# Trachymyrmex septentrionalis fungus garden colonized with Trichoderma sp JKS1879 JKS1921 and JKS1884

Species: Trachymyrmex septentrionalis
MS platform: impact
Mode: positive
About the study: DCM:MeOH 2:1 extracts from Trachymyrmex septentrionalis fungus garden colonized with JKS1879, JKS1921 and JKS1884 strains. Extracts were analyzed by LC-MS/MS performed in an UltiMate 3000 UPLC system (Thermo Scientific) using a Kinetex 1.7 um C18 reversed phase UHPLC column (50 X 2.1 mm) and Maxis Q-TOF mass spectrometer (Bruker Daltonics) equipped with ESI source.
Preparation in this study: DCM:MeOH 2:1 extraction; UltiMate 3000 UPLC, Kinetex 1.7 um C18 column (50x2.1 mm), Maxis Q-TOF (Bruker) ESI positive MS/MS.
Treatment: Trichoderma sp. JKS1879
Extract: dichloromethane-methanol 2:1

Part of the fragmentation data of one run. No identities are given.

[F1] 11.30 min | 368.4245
m/e = 129.1589; 190.1104; 195.1009; 216.1367; 216.2334; 240.2706; 259.2880; 271.2832; 282.3132; 298.3035; 300.3237; 306.1399; 306.1713; 353.1295; 366.4164; 368.4232
Relative = 3; 3; 2; 4; 5; 3; 3; 3; 14; 3; 7; 3; 3; 3; 7; 100

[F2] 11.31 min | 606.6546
m/e = 267.2699; 282.3145; 284.3288; 295.3056; 296.3316; 298.3029; 323.3305; 324.3295; 338.3792; 340.3904; 352.3925; 353.3921; 356.3823; 370.3656; 590.6774; 591.6636; 604.6594; 606.6553
Relative = 9; 3; 2; 3; 7; 2; 9; 4; 2; 3; 8; 6; 3; 2; 6; 2; 4; 100

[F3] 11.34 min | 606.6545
m/e = 95.0897; 267.2704; 268.2659; 284.3224; 296.3331; 298.3404; 306.3251; 323.3318; 324.3325; 328.3614; 340.3936; 352.3900; 354.3811; 356.3917; 590.6484; 591.6649; 604.6304; 606.6520
Relative = 2; 9; 4; 4; 11; 2; 2; 7; 2; 3; 3; 8; 2; 2; 4; 2; 5; 100

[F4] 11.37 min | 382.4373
m/e = 158.1208; 159.0449; 380.4241; 382.4365
Relative = 6; 5; 43; 100

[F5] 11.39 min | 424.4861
m/e = 124.0924; 155.0195; 171.0184; 189.0125; 200.2367; 201.2455; 209.0730; 284.3373; 408.4311; 422.4350; 422.4745; 424.4850
Relative = 3; 2; 3; 3; 4; 2; 2; 3; 2; 5; 11; 100

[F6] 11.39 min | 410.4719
m/e = 102.0106; 139.0372; 158.1962; 158.9989; 284.3374; 338.3777; 352.4148; 390.2411; 408.4409; 410.4699
Relative = 12; 4; 5; 4; 4; 9; 4; 4; 4; 100

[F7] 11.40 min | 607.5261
m/e = 267.2659; 281.2994; 282.2798; 282.3192; 284.3355; 296.3310; 299.3091; 309.3286; 310.3139; 323.3279; 327.3217; 328.3483; 340.3973; 352.3936; 370.3693; 590.6518; 605.6700; 607.5262
Relative = 7; 2; 6; 1; 2; 5; 2; 1; 3; 7; 2; 2; 1; 6; 2; 3; 1; 100

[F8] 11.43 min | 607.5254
m/e = 109.1074; 267.2693; 281.2963; 282.2766; 284.3249; 296.3337; 310.3099; 323.3288; 327.3348; 340.3933; 352.3900; 353.3955; 370.3761; 565.5635; 604.6600; 605.4408; 605.6631; 607.5261
Relative = 1; 2; 2; 4; 1; 2; 2; 2; 2; 1; 5; 2; 1; 1; 1; 1; 1; 100

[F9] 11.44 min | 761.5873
m/e = 184.0734; 185.0755; 211.0921; 284.3204; 368.1858; 505.3498; 551.4910; 577.5110; 675.5327; 677.0289; 758.5953; 761.5865
Relative = 100; 3; 11; 2; 3; 11; 5; 3; 2; 2; 3; 25

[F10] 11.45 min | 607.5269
m/e = 267.2665; 268.2658; 281.2952; 282.2784; 284.3280; 296.3327; 310.3123; 323.3297; 324.3401; 327.3278; 338.3766; 352.3888; 370.3672; 588.6365; 590.6634; 604.6924; 605.6725; 607.5256
Relative = 3; 1; 1; 3; 2; 2; 3; 3; 1; 2; 2; 2; 1; 1; 1; 1; 1; 100

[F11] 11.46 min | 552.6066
m/e = 109.1078; 267.2710; 268.3036; 272.2911; 282.3172; 284.3313; 296.2942; 296.3304; 297.3323; 298.3455; 300.3236; 338.3751; 352.3964; 356.3868; 357.3928; 534.5928; 550.6282; 552.6054
Relative = 3; 9; 3; 6; 5; 5; 4; 67; 14; 4; 10; 6; 3; 45; 12; 10; 100; 91

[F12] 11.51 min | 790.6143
m/e = 104.1122; 124.9747; 125.0034; 146.0211; 184.0755; 185.0808; 187.0780; 238.1448; 340.2823; 420.2642; 421.2688; 522.3657; 722.5518; 722.6273; 723.6322; 724.6124; 724.6545; 787.6012
Relative = 3; 3; 10; 4; 85; 13; 3; 2; 4; 20; 9; 3; 4; 100; 54; 5; 12; 4

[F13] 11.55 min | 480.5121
m/e = 110.1020; 200.2011; 228.2321; 229.2381; 256.2631; 257.2715; 282.2984; 297.3001; 300.3213; 312.3295; 322.3465; 338.3776; 352.3495; 354.3786; 356.3854; 357.3956; 370.3792; 480.5120
Relative = 2; 3; 11; 3; 4; 2; 2; 2; 3; 3; 2; 4; 2; 2; 26; 5; 2; 100

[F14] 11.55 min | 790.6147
m/e = 98.9935; 184.0752; 185.0805; 186.0814; 236.1462; 318.1175; 340.2869; 420.2744; 421.2737; 483.3011; 511.4892; 513.3521; 722.6277; 723.6359; 724.6262; 725.6316; 787.6369; 788.5891
Relative = 3; 100; 3; 6; 2; 3; 3; 11; 4; 3; 3; 3; 58; 24; 9; 3; 3; 3

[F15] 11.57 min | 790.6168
m/e = 124.9986; 151.0296; 184.0756; 185.0772; 186.0786; 309.2085; 343.2224; 380.2884; 420.2703; 421.2670; 504.3456; 722.6288; 723.5123; 723.6358; 724.6338; 730.9888; 779.3585; 787.6119
Relative = 3; 3; 100; 18; 4; 3; 3; 3; 13; 4; 3; 50; 3; 42; 9; 3; 4; 5

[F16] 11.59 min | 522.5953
m/e = 212.2405; 240.2690; 244.2668; 254.2892; 268.3003; 269.3087; 270.3098; 282.3185; 284.3166; 296.3305; 297.3358; 300.3268; 310.3427; 506.5682; 507.5774; 520.5435; 520.5883; 522.5942
Relative = 1; 1; 1; 2; 8; 2; 5; 2; 1; 11; 1; 3; 1; 2; 1; 1; 2; 100

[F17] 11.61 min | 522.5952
m/e = 212.2372; 268.2985; 269.3009; 270.3125; 282.3087; 284.3315; 296.3306; 297.3318; 298.3047; 300.3252; 328.3574; 352.4070; 356.3963; 506.5667; 507.5636; 520.5610; 520.5945; 522.5946
Relative = 2; 10; 4; 2; 2; 2; 12; 1; 1; 2; 2; 1; 1; 4; 1; 2; 3; 100

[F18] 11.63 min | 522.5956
m/e = 170.1476; 268.3008; 269.3043; 270.2804; 270.3119; 272.2937; 282.3125; 283.3163; 296.3275; 298.3397; 300.3273; 338.3680; 340.3872; 352.3957; 506.5739; 507.5435; 520.5829; 522.5935
Relative = 1; 8; 2; 2; 4; 1; 2; 1; 9; 1; 1; 1; 1; 1; 3; 1; 4; 100

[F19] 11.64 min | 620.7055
m/e = 96.0970; 285.3353; 289.9416; 300.3230; 312.3586; 331.9520; 338.3774; 340.3929; 393.9704; 455.9852; 457.9787; 475.9919; 477.9805; 540.0005; 558.0182; 604.6454; 618.6979; 620.7038
Relative = 2; 2; 2; 5; 2; 2; 4; 2; 5; 3; 2; 3; 6; 10; 5; 2; 4; 100

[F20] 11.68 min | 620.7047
m/e = 282.2745; 284.3291; 300.3255; 312.3616; 331.9554; 340.3997; 353.9534; 393.9743; 413.9831; 415.9916; 455.9793; 475.9904; 477.9894; 540.0083; 541.0159; 558.0071; 618.6943; 620.7053
Relative = 2; 2; 6; 3; 2; 1; 1; 4; 3; 1; 3; 3; 4; 9; 1; 2; 5; 100

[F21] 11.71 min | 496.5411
m/e = 141.1508; 186.2222; 216.2341; 224.0536; 282.3119; 283.3264; 284.3322; 296.3331; 300.3251; 301.3285; 494.5638; 496.5430
Relative = 3; 2; 4; 2; 8; 2; 5; 2; 100; 21; 15; 5

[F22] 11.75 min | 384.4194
m/e = 158.0128; 254.2073; 254.2821; 256.2991; 272.2962; 273.2973; 367.4045; 381.4299; 382.3124; 382.3788; 382.4388
Relative = 5; 4; 40; 19; 78; 12; 4; 5; 5; 6; 100

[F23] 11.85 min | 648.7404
m/e = 123.1158; 264.1623; 291.1205; 328.3744; 340.3894; 341.3933; 353.3380; 370.3753; 450.4688; 504.0809; 623.4365; 645.6710; 646.4941; 646.7195; 648.7333
Relative = 6; 6; 6; 9; 12; 7; 6; 5; 7; 5; 6; 7; 7; 16; 100

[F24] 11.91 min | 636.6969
m/e = 111.1228; 183.2188; 251.0897; 283.3109; 295.3026; 324.3610; 327.3730; 338.3782; 352.3948; 356.3892; 357.3967; 362.1158; 617.6887; 633.4497; 634.6124; 634.6804; 634.7422; 636.6960
Relative = 6; 6; 6; 7; 8; 11; 8; 9; 7; 77; 17; 6; 7; 7; 14; 100; 18; 36

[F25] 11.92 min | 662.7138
m/e = 136.0651; 137.1379; 212.1326; 300.3245; 323.3300; 326.3731; 354.3705; 393.2095; 439.2109; 553.3130; 659.2301; 660.6771; 662.7187
Relative = 11; 7; 6; 12; 7; 5; 7; 5; 8; 6; 6; 5; 100

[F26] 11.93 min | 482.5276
m/e = 200.1991; 217.1240; 228.2398; 258.2898; 284.3304; 286.3093; 298.3165; 310.3430; 312.3718; 328.3557; 329.3590; 330.3661; 338.3729; 356.3859; 357.3887; 366.3927; 395.4384; 480.5481
Relative = 5; 5; 5; 6; 6; 5; 6; 11; 4; 100; 17; 5; 9; 48; 17; 5; 6; 19

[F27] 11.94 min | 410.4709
m/e = 100.1169; 117.9640; 186.2215; 210.1231; 271.3203; 284.3286; 307.2139; 352.3952; 410.4685
Relative = 6; 6; 5; 6; 6; 10; 7; 6; 100

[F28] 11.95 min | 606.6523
m/e = 267.2688; 282.2716; 296.3329; 298.3460; 300.2948; 323.3279; 324.3343; 326.3786; 328.3553; 340.3944; 352.3893; 370.3790; 521.5895; 590.6534; 604.4257; 604.6249; 604.6717; 606.6544
Relative = 8; 2; 12; 5; 2; 14; 3; 2; 5; 3; 12; 2; 2; 6; 3; 4; 4; 100

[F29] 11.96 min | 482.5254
m/e = 177.0963; 179.1710; 282.3171; 284.3261; 300.3316; 310.3501; 312.3590; 328.3548; 329.3567; 330.3592; 338.3761; 340.3888; 354.4055; 356.3872; 357.3896; 480.5149; 480.5539; 482.5280
Relative = 5; 5; 8; 8; 7; 12; 6; 100; 13; 6; 13; 5; 8; 59; 11; 11; 7; 7

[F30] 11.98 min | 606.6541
m/e = 267.2691; 284.3282; 296.3300; 297.3276; 298.3039; 298.3435; 300.2964; 300.3245; 323.3272; 324.3343; 338.3813; 339.3789; 340.3924; 352.3917; 590.6617; 603.4505; 604.6690; 606.6548
Relative = 6; 4; 9; 3; 2; 2; 2; 2; 8; 2; 3; 2; 3; 6; 4; 3; 6; 100

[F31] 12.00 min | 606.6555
m/e = 267.2717; 270.3168; 282.3164; 284.3298; 296.3348; 300.3282; 323.3311; 324.3282; 328.3470; 340.3958; 352.3924; 353.3912; 354.3728; 356.3871; 590.6663; 591.6537; 604.6377; 606.6564
Relative = 10; 4; 2; 4; 9; 3; 6; 2; 2; 3; 7; 4; 2; 2; 3; 2; 5; 100

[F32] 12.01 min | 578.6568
m/e = 239.2360; 267.2707; 268.3015; 269.3034; 270.3195; 271.3127; 282.3185; 284.3234; 296.3338; 297.3337; 300.3264; 301.3272; 324.3623; 326.3796; 352.4030; 562.6292; 576.6376; 578.6512
Relative = 4; 5; 6; 4; 7; 4; 6; 6; 11; 6; 85; 15; 9; 6; 11; 7; 21; 100

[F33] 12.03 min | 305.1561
m/e = 212.2428; 247.1241; 302.3058; 303.1399; 303.3017; 305.1562
Relative = 11; 7; 5; 5; 6; 100

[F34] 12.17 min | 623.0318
m/e = 289.9414; 291.9394; 331.9541; 353.9552; 373.9634; 393.9723; 413.9735; 415.9696; 455.9862; 457.9833; 475.9867; 477.9884; 478.9853; 540.0047; 541.0098; 558.0152; 620.7072; 623.0308
Relative = 8; 6; 11; 8; 7; 17; 13; 15; 21; 8; 21; 36; 7; 100; 12; 36; 49; 96

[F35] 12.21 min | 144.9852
m/e = 100.1094; 103.9577; 121.0463; 121.9696; 122.8427; 123.9670; 131.9672
Relative = 5; 9; 5; 100; 6; 26; 16

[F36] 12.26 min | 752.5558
m/e = 120.9700; 146.0066; 164.0114; 169.1965; 184.0757; 307.2985; 447.2788; 570.5193; 571.5225; 589.5539; 590.5603; 611.5358; 694.5057; 695.5178; 709.5120; 710.5206; 711.5182; 752.5524
Relative = 22; 11; 100; 9; 18; 7; 7; 24; 7; 42; 12; 15; 12; 12; 59; 28; 13; 51

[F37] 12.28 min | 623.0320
m/e = 269.9379; 289.9439; 290.9250; 331.9534; 351.9569; 391.9766; 393.9686; 413.9749; 415.9712; 455.9871; 457.9792; 475.9933; 477.9883; 540.0057; 541.0072; 558.0148; 620.7036; 623.0313
Relative = 7; 8; 6; 11; 8; 8; 28; 19; 11; 22; 9; 20; 38; 94; 11; 34; 7; 100

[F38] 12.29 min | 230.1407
m/e = 107.0655; 108.0652; 121.0854; 124.0908; 125.0965; 126.0629; 131.0661; 148.0886; 149.0452; 149.0849; 150.0914; 172.0871; 173.0962; 187.0693; 189.1149; 190.1087; 213.1167; 230.1407
Relative = 17; 4; 1; 46; 3; 1; 2; 33; 2; 23; 1; 5; 2; 1; 19; 3; 2; 100

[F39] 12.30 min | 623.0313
m/e = 289.9440; 291.9378; 329.9619; 331.9548; 351.9595; 353.9556; 373.9650; 393.9713; 413.9724; 415.9714; 455.9849; 457.9831; 475.9924; 477.9889; 540.0046; 541.0092; 558.0156; 623.0320
Relative = 9; 6; 6; 13; 9; 5; 5; 19; 13; 19; 22; 7; 23; 38; 100; 11; 29; 83

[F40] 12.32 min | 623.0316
m/e = 289.9428; 331.9539; 351.9587; 353.9561; 393.9677; 395.9665; 413.9734; 415.9743; 455.9875; 457.9852; 475.9923; 477.9890; 478.9841; 540.0070; 541.0096; 558.0165; 559.0170; 623.0332
Relative = 5; 10; 8; 5; 20; 5; 12; 17; 20; 6; 19; 40; 5; 100; 9; 36; 5; 100

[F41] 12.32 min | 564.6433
m/e = 130.9608; 145.0541; 148.9352; 158.9667; 184.0776; 200.9492; 218.0336; 226.9483; 256.2962; 277.0298; 277.1277; 284.3340; 312.3344; 488.0229; 546.5255; 546.5814; 562.6158; 564.6414
Relative = 2; 2; 2; 5; 2; 2; 2; 4; 3; 2; 2; 5; 2; 2; 2; 2; 2; 100

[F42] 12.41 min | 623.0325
m/e = 287.9470; 289.9445; 291.9420; 331.9532; 351.9579; 353.9554; 393.9685; 413.9778; 415.9726; 455.9867; 457.9828; 475.9922; 477.9889; 478.9838; 540.0059; 541.0076; 558.0166; 623.0318
Relative = 5; 7; 5; 11; 10; 6; 20; 16; 13; 20; 6; 22; 43; 5; 100; 11; 28; 91

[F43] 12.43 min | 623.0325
m/e = 287.9470; 289.9429; 290.9255; 331.9540; 351.9597; 353.9549; 393.9692; 413.9749; 415.9746; 455.9882; 457.9816; 475.9928; 477.9897; 478.9873; 540.0051; 541.0082; 558.0165; 623.0320
Relative = 5; 6; 5; 10; 8; 5; 19; 16; 10; 20; 7; 20; 39; 4; 100; 11; 33; 90

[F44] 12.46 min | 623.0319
m/e = 269.9371; 289.9414; 329.9587; 331.9528; 351.9583; 373.9626; 393.9695; 413.9760; 415.9705; 455.9856; 457.9802; 475.9917; 477.9880; 478.9881; 540.0050; 541.0085; 558.0162; 623.0315
Relative = 5; 7; 5; 12; 9; 5; 22; 15; 15; 22; 6; 26; 42; 5; 100; 11; 35; 96

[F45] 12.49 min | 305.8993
m/e = 170.8696; 172.8619; 180.8902; 190.8708; 208.8823; 213.8927; 215.8915; 217.8361; 217.8860; 221.9175; 224.8971; 225.9063; 226.8942; 227.9077; 228.8913; 246.8638; 254.8934; 282.8842
Relative = 9; 14; 22; 8; 10; 9; 10; 7; 10; 8; 8; 10; 100; 9; 10; 8; 13; 11

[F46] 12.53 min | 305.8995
m/e = 98.0711; 149.9904; 156.8799; 170.8624; 172.8567; 179.9761; 180.8920; 190.8747; 208.8844; 215.9037; 222.8587; 226.8927; 236.8723; 252.9059; 253.8881; 253.9204; 254.8887; 258.8857
Relative = 5; 5; 6; 6; 12; 5; 5; 11; 6; 12; 8; 100; 6; 6; 8; 6; 13; 5

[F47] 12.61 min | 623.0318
m/e = 289.9433; 290.9272; 291.9384; 331.9530; 333.9503; 351.9597; 353.9563; 393.9704; 413.9752; 415.9717; 455.9871; 457.9817; 475.9926; 477.9891; 540.0060; 541.0079; 558.0167; 623.0318
Relative = 7; 4; 4; 13; 4; 8; 5; 23; 13; 14; 18; 6; 22; 38; 100; 12; 34; 88

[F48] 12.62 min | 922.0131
m/e = 172.8628; 281.8922; 282.8907; 289.9312; 299.1402; 510.7544; 564.7656; 599.7279; 622.0244; 631.1215; 678.4849; 695.9872; 705.9919; 720.6312; 751.1755; 770.6539; 790.9969; 922.0151
Relative = 3; 4; 3; 3; 5; 3; 3; 3; 16; 4; 3; 4; 5; 3; 3; 4; 3; 100

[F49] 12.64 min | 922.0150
m/e = 299.0291; 301.1435; 312.8798; 364.1840; 385.2761; 471.8961; 516.3484; 562.5428; 602.0123; 622.0367; 664.0314; 705.9724; 712.3569; 739.3970; 780.3633; 789.9994; 835.0745; 922.0137
Relative = 3; 5; 4; 3; 4; 3; 3; 3; 4; 22; 3; 5; 3; 3; 3; 5; 3; 100

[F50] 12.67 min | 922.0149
m/e = 245.8733; 254.9748; 284.9208; 292.9007; 480.7490; 562.9135; 569.7813; 602.0419; 622.0225; 623.0316; 632.6924; 704.6294; 705.9811; 723.9916; 783.1776; 825.3169; 840.0580; 922.0134
Relative = 3; 3; 3; 3; 3; 3; 3; 4; 19; 5; 3; 4; 6; 5; 3; 3; 3; 100

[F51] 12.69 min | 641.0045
m/e = 120.9833; 169.9904; 266.9135; 319.9897; 445.1860; 455.9771; 467.7889; 474.8197; 477.9752; 481.1830; 511.5832; 540.0058; 553.6125; 557.9579; 582.0328; 602.0235; 603.0535; 622.0315
Relative = 9; 8; 9; 7; 7; 13; 7; 7; 8; 8; 8; 9; 7; 7; 15; 100; 15; 42

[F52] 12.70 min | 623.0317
m/e = 287.9462; 289.9433; 331.9524; 333.9498; 351.9590; 393.9697; 395.9638; 413.9740; 415.9707; 455.9868; 457.9823; 475.9926; 477.9882; 478.9848; 540.0052; 541.0074; 558.0150; 623.0314
Relative = 5; 7; 13; 4; 8; 23; 5; 15; 14; 22; 6; 24; 39; 4; 100; 12; 34; 92

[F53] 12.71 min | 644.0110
m/e = 147.0869; 232.9238; 250.9390; 266.9109; 390.3382; 412.1196; 460.7979; 477.9934; 500.1882; 518.0111; 538.0109; 542.9775; 545.6813; 561.8299; 602.0241; 603.0295; 637.9998; 644.0139
Relative = 6; 7; 8; 11; 5; 8; 7; 7; 6; 8; 6; 6; 5; 6; 52; 8; 7; 100

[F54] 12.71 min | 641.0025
m/e = 185.9545; 280.9437; 445.4229; 477.9979; 491.3578; 495.7625; 519.9927; 541.7377; 543.2857; 568.4564; 582.0042; 582.7805; 602.0188; 603.0285; 604.0312; 622.0242; 630.9937; 641.0071
Relative = 6; 5; 7; 6; 6; 5; 6; 5; 6; 6; 10; 5; 100; 10; 6; 19; 9; 20

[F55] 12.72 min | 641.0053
m/e = 195.0497; 233.0798; 309.9780; 350.9162; 359.8708; 369.9991; 415.9677; 537.7394; 540.0078; 547.3758; 581.1387; 582.0168; 601.9417; 602.0244; 603.0142; 622.0497; 637.9669; 640.9964
Relative = 5; 5; 6; 6; 6; 5; 9; 8; 10; 6; 6; 9; 8; 100; 14; 11; 11; 25

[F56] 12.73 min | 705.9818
m/e = 131.9773; 176.9882; 250.9364; 253.8974; 381.3916; 387.1818; 420.7991; 528.6875; 540.0151; 555.7980; 602.0179; 603.0215; 622.0267; 644.0092; 645.0211; 657.9478; 660.9317; 705.9835
Relative = 8; 6; 6; 8; 7; 6; 9; 9; 9; 7; 27; 9; 14; 100; 9; 8; 7; 50

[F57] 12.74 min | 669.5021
m/e = 331.9607; 472.7604; 522.5096; 540.0095; 541.0178; 582.0154; 602.0225; 603.0357; 620.8734; 620.9864; 621.9631; 622.0273; 623.0284; 624.0280; 638.0020; 641.0022; 648.4776; 648.9952
Relative = 4; 4; 4; 17; 4; 4; 18; 6; 3; 3; 5; 100; 18; 3; 3; 12; 4; 5

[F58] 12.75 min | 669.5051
m/e = 168.0714; 171.1146; 297.9630; 331.9499; 354.2283; 404.8758; 477.9780; 486.9052; 540.0059; 559.1794; 602.0251; 603.0214; 620.9916; 622.0313; 623.0325; 624.0424; 639.9961; 649.9789
Relative = 2; 3; 3; 3; 3; 3; 4; 3; 12; 3; 24; 7; 2; 100; 10; 8; 2; 4

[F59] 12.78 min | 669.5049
m/e = 266.9102; 359.9752; 477.9852; 514.7814; 519.9936; 521.9923; 525.4377; 540.0067; 551.5997; 553.8301; 590.3062; 602.0226; 622.0293; 623.0320; 624.0543; 639.0104; 641.0098; 641.4966
Relative = 3; 3; 4; 3; 3; 3; 2; 15; 2; 3; 2; 19; 100; 13; 4; 3; 4; 6

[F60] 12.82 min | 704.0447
m/e = 138.9966; 157.0196; 213.9829; 250.9310; 310.9831; 416.9898; 421.8635; 489.2554; 538.0021; 582.0267; 602.0259; 603.0533; 622.0258; 623.0305; 644.0111; 685.9750; 698.0129; 699.0023
Relative = 9; 6; 7; 7; 7; 6; 7; 8; 8; 11; 32; 10; 27; 7; 100; 9; 10; 7

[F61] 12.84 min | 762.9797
m/e = 288.9003; 455.9868; 477.9904; 540.0074; 602.0198; 622.0328; 638.9394; 676.9823; 677.9726; 678.9596; 693.9465; 695.9764; 696.9728; 705.9962; 713.9695; 719.9656; 721.9572; 739.9670
Relative = 11; 10; 18; 24; 51; 21; 10; 11; 57; 13; 10; 100; 18; 17; 10; 11; 39; 39

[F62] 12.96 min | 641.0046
m/e = 167.9509; 222.9990; 293.9654; 330.9825; 358.0055; 442.7254; 455.9838; 456.9828; 478.8085; 490.7955; 540.0006; 550.6779; 581.9994; 602.0213; 603.0173; 622.0392; 638.0013; 641.0057
Relative = 4; 4; 4; 3; 3; 4; 5; 5; 4; 4; 10; 5; 4; 100; 10; 16; 3; 12

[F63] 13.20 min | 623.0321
m/e = 289.9428; 291.9375; 329.9581; 331.9543; 351.9587; 353.9547; 393.9695; 413.9756; 415.9708; 455.9866; 457.9829; 475.9925; 477.9881; 478.9880; 540.0052; 541.0081; 558.0159; 623.0312
Relative = 8; 4; 5; 12; 11; 5; 22; 14; 15; 18; 7; 24; 40; 5; 100; 12; 34; 98

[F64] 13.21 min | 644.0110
m/e = 250.9787; 278.9202; 285.0685; 311.9514; 329.9918; 366.1424; 393.9812; 455.9664; 478.0073; 519.1077; 523.0059; 538.1428; 541.9885; 582.0156; 602.0239; 603.0217; 640.9921; 644.0071
Relative = 8; 6; 6; 11; 7; 6; 6; 7; 8; 6; 7; 7; 7; 14; 68; 6; 6; 100

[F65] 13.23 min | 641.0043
m/e = 267.9299; 289.9838; 330.9916; 355.0330; 506.7018; 519.0064; 537.9984; 540.0046; 582.0091; 602.0242; 603.0234; 631.0058; 641.0079
Relative = 4; 5; 5; 4; 5; 5; 5; 4; 6; 100; 15; 5; 5

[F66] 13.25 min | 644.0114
m/e = 270.9438; 310.9881; 351.9600; 398.9662; 450.6734; 455.9842; 457.9811; 475.9813; 538.0067; 540.0088; 561.9990; 564.0421; 582.0013; 602.0237; 603.0351; 639.9698; 644.0070
Relative = 7; 7; 6; 5; 5; 7; 5; 7; 8; 13; 7; 8; 7; 83; 12; 7; 100

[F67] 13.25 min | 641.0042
m/e = 133.9897; 518.0002; 519.0332; 538.0207; 540.0049; 565.9358; 598.5322; 602.0217; 603.0170; 603.0592; 620.8184; 641.0023
Relative = 7; 7; 6; 5; 6; 5; 5; 100; 9; 8; 5; 9

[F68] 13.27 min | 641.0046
m/e = 191.9613; 270.9893; 478.9547; 518.0090; 540.0051; 542.1545; 561.9988; 582.0199; 602.0224; 603.0197; 604.0226; 637.9372
Relative = 4; 4; 4; 7; 10; 4; 8; 9; 100; 24; 5; 4

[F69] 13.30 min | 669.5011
m/e = 355.8183; 540.0060; 602.0189; 603.0356; 622.0303; 623.0286; 624.0402; 640.9931; 648.9992
Relative = 4; 7; 17; 6; 100; 11; 6; 3; 6

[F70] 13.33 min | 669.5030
m/e = 96.9299; 221.0986; 426.9065; 540.0069; 582.0233; 592.9650; 602.0262; 621.9641; 622.0323; 623.0276; 638.9188; 638.9801; 641.0266; 641.5014
Relative = 3; 3; 3; 7; 4; 3; 21; 6; 100; 17; 3; 4; 3; 3

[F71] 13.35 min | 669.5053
m/e = 518.1326; 520.0082; 540.0126; 602.0212; 603.0249; 622.0308; 622.9760; 623.0244; 624.0176; 640.3741; 648.9846
Relative = 3; 4; 13; 13; 4; 100; 4; 12; 3; 4; 4

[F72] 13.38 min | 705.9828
m/e = 147.0027; 275.0260; 277.0031; 351.3808; 391.9703; 538.0247; 561.8936; 582.0142; 602.0247; 604.7284; 622.0264; 642.2720; 644.0134; 645.0245; 646.0047; 685.9692; 697.9374; 705.9774
Relative = 7; 6; 5; 5; 5; 6; 5; 7; 51; 5; 10; 5; 100; 13; 6; 15; 5; 33

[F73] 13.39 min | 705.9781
m/e = 370.9462; 433.7529; 478.0175; 540.0352; 561.9926; 582.0273; 596.7097; 600.6705; 602.0287; 603.0397; 644.0187; 645.0070; 655.9851; 685.9767; 686.9871; 705.9866
Relative = 5; 7; 10; 5; 7; 8; 8; 5; 58; 7; 100; 7; 6; 15; 7; 49

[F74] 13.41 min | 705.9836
m/e = 342.9621; 363.0027; 486.8378; 540.0109; 582.0160; 583.0247; 588.7025; 602.0225; 603.0314; 622.0199; 644.0184; 644.9495; 645.0106; 657.9635; 665.9478; 684.9837; 685.9803; 705.9875
Relative = 4; 4; 4; 4; 16; 4; 4; 44; 7; 4; 100; 6; 9; 6; 4; 4; 5; 28
